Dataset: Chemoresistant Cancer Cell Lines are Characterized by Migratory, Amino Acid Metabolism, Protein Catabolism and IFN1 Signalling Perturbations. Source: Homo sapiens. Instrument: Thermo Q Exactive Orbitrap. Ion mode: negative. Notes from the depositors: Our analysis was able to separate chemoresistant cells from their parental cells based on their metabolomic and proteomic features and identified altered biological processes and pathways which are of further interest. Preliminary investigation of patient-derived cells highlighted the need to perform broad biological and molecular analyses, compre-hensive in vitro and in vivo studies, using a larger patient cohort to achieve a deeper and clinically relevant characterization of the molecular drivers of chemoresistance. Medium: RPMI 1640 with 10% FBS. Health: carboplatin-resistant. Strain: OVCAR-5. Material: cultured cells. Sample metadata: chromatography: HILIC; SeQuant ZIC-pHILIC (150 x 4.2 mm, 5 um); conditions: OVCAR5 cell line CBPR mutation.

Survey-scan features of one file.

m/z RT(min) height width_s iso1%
307.044 8.71 2.7e5 7 -
414.097 8.73 4.7e5 15 -
191.019 8.73 3.1e5 25 -
382.904 8.73 2.2e5 6 -
473.834 8.74 4.2e5 17 -
471.835 8.74 2.7e5 16 -
449.000 8.74 2.7e5 18 -
294.782 8.74 2.3e5 9 -
205.858 8.77 2.6e5 6 -
296.798 8.80 2.6e5 7 -
144.030 8.82 4.7e5 13 -
299.763 8.82 3.1e5 57 -
205.806 8.82 2.7e5 10 -
203.808 8.82 2.5e5 7 -
186.871 8.83 2.9e5 18 -
89.024 8.85 1.8e6 69 -
203.797 8.85 2.7e5 19 -
203.067 8.88 2.6e5 12 -
585.203 8.91 4.1e5 31 -
242.012 8.91 3.2e5 16 -
171.041 8.94 2.5e5 13 -
133.050 8.94 2.2e5 25 -
137.908 8.96 4.6e5 17 -
194.046 8.96 3.4e5 11 -
168.050 8.96 2.7e5 118 -
288.109 8.97 9.3e5 13 19
230.836 8.97 4.1e5 15 -
147.066 8.99 2.6e5 20 -
139.906 8.99 2.6e5 18 -
228.839 9.00 1.7e6 14 -
317.771 9.00 1.5e6 16 -
315.773 9.00 1.0e6 15 -
146.908 9.00 6.5e5 16 -
176.867 9.00 5.2e5 26 -
237.838 9.00 4.6e5 11 -
205.794 9.00 3.0e5 20 -
296.100 9.00 3.0e5 13 -
144.066 9.02 2.1e6 13 6
319.769 9.02 6.6e5 15 -
148.906 9.02 3.4e5 15 -
226.840 9.03 1.6e6 16 -
406.703 9.03 5.4e5 15 -
235.840 9.03 4.7e5 15 -
194.834 9.03 3.5e5 15 -
404.705 9.03 2.9e5 15 -
137.954 9.03 2.5e5 58 -
246.804 9.05 2.8e5 14 -
305.728 9.06 4.8e5 69 -
205.816 9.06 4.5e5 150 -
408.701 9.06 4.3e5 13 -
294.730 9.06 3.8e5 37 -
203.819 9.06 3.5e5 88 -
394.660 9.06 2.9e5 17 -
250.817 9.06 2.9e5 14 -
259.782 9.06 2.7e5 17 -
248.819 9.06 2.4e5 20 -
313.733 9.06 2.3e5 57 -
98.934 9.08 1.9e6 26 -
206.836 9.08 8.6e5 171 -
230.853 9.08 4.3e5 24 -
143.919 9.08 3.9e5 13 -
141.920 9.09 7.3e5 17 -
205.866 9.09 5.4e5 17 -
196.832 9.09 4.4e5 22 -
288.156 9.09 3.0e5 29 -
214.798 9.11 1.6e6 20 -
159.887 9.11 9.6e5 20 -
293.770 9.11 8.8e5 177 -
161.884 9.11 6.3e5 18 -
296.728 9.11 2.7e5 62 -
169.062 9.11 2.4e5 13 -
190.072 9.15 4.8e5 14 -
433.140 9.15 2.8e5 15 -
178.866 9.17 4.0e5 27 -
232.851 9.17 3.8e5 30 -
89.024 9.18 2.4e6 12 -
100.985 9.20 6.8e5 66 -
205.852 9.20 5.8e5 163 -
203.854 9.20 4.8e5 153 -
231.044 9.20 2.7e5 14 -
185.105 9.26 7.7e5 33 -
311.843 9.26 2.4e5 13 -
190.018 9.27 6.8e5 14 -
618.353 9.29 1.4e6 15 40
142.051 9.29 7.9e5 15 -
216.087 9.29 6.4e5 32 -
110.976 9.29 2.7e5 16 -
191.984 9.30 2.6e6 13 -
563.310 9.30 5.1e5 15 35
307.848 9.30 3.1e5 15 -
193.982 9.32 1.2e6 14 -
287.032 9.32 6.6e5 10 -
211.947 9.32 5.0e5 13 -
200.984 9.32 4.4e5 11 -
487.305 9.32 3.1e5 9 -
231.976 9.32 3.0e5 14 -
202.982 9.32 2.7e5 11 -
209.950 9.35 7.6e5 11 -
309.846 9.35 4.9e5 12 -
289.030 9.35 3.5e5 9 -
199.072 9.35 2.4e5 17 -
300.880 9.35 2.4e5 11 -
118.933 9.35 2.2e5 50 -
103.040 9.40 9.7e5 23 -
203.808 9.43 2.3e5 9 -
203.814 9.44 4.8e5 88 -
196.028 9.44 3.0e5 11 -
203.860 9.44 2.4e5 16 -
250.817 9.46 3.4e5 8 -
196.832 9.47 3.3e5 16 -
141.921 9.49 4.3e5 13 -
94.980 9.50 1.4e6 329 -
167.057 9.50 3.4e5 16 -
144.975 9.55 4.4e5 61 -
205.867 9.56 5.2e5 15 -
313.733 9.56 2.9e5 5 -
203.795 9.56 2.7e5 12 -
205.792 9.56 2.7e5 11 -
292.140 9.58 7.9e5 31 -
392.663 9.58 2.7e5 60 -
188.869 9.58 2.3e5 16 -
591.342 9.59 3.0e5 11 -
616.406 9.59 2.5e5 6 -
89.034 9.61 6.1e5 13 -
585.203 9.61 5.1e5 16 -
257.959 9.61 2.7e5 16 -
740.495 9.62 1.4e6 27 42
587.201 9.62 6.9e5 14 -
355.035 9.62 4.7e5 13 -
261.970 9.62 4.2e5 14 -
372.104 9.62 3.0e5 10 -
357.034 9.62 2.7e5 5 -
244.004 9.64 5.2e5 14 -
433.140 9.64 3.9e5 15 -
323.694 9.64 2.9e5 25 -
246.002 9.64 2.7e5 9 -
231.123 9.65 4.7e5 13 -
589.199 9.65 3.1e5 15 -
263.968 9.65 2.5e5 15 -
174.099 9.67 2.4e6 14 -
188.056 9.67 1.8e6 16 -
128.017 9.68 5.4e5 15 -
229.790 9.70 2.4e5 20 -
147.045 9.71 2.9e5 13 -
203.869 9.73 4.5e5 11 -
307.726 9.73 2.9e5 12 -
221.789 9.73 2.6e5 15 -
221.811 9.73 2.4e5 15 -
315.731 9.73 2.3e5 6 -
437.753 9.74 2.4e5 6 -
89.034 9.76 1.2e6 9 -
123.906 9.76 2.7e5 5 -
245.077 9.77 4.9e5 13 -
187.857 9.77 3.2e5 11 -
678.500 9.77 3.0e5 7 -
807.541 9.79 4.0e5 17 -
354.203 9.80 4.0e5 23 -
382.702 9.80 3.4e5 8 -
374.120 9.84 6.4e5 11 -
284.882 9.84 2.8e5 5 -
303.730 9.85 6.7e5 81 -
103.999 9.85 3.1e5 19 -
254.951 9.87 4.3e5 17 -
323.694 9.88 2.5e5 8 -
207.959 9.90 3.0e5 12 -
128.018 9.91 9.4e5 13 -
409.792 9.91 4.6e5 13 -
418.894 9.91 4.6e5 16 -
171.066 9.91 3.5e5 28 -
640.382 9.91 3.2e5 16 -
89.014 9.93 1.6e6 5 -
261.885 9.93 7.7e5 31 -
457.716 9.93 4.6e5 32 -
128.074 9.93 2.8e5 15 -
207.967 9.94 2.5e6 60 -
146.046 9.94 1.2e6 19 -
348.820 9.96 1.6e6 34 -
321.696 9.96 3.6e5 25 -
128.071 9.96 3.5e5 7 -
161.884 9.96 3.2e5 11 -
218.793 9.96 3.1e5 25 -
216.795 9.97 1.0e6 46 -
114.024 9.97 5.0e5 13 -
367.729 9.97 3.0e5 10 -
225.945 9.99 3.8e5 14 -
212.800 10.02 1.1e6 45 -
346.821 10.02 1.1e6 33 -
357.820 10.02 5.9e5 27 -
186.054 10.02 5.3e5 22 -
266.889 10.03 1.8e6 25 -
422.839 10.03 9.9e5 15 -
509.773 10.03 5.8e5 13 -
332.912 10.03 5.6e5 14 -
186.922 10.03 4.6e5 24 -
366.785 10.05 2.3e6 25 -
364.787 10.05 1.3e6 23 -
292.784 10.05 5.4e5 14 -
301.732 10.05 4.3e5 24 -
279.851 10.06 1.9e6 17 -
418.843 10.06 1.7e6 15 -
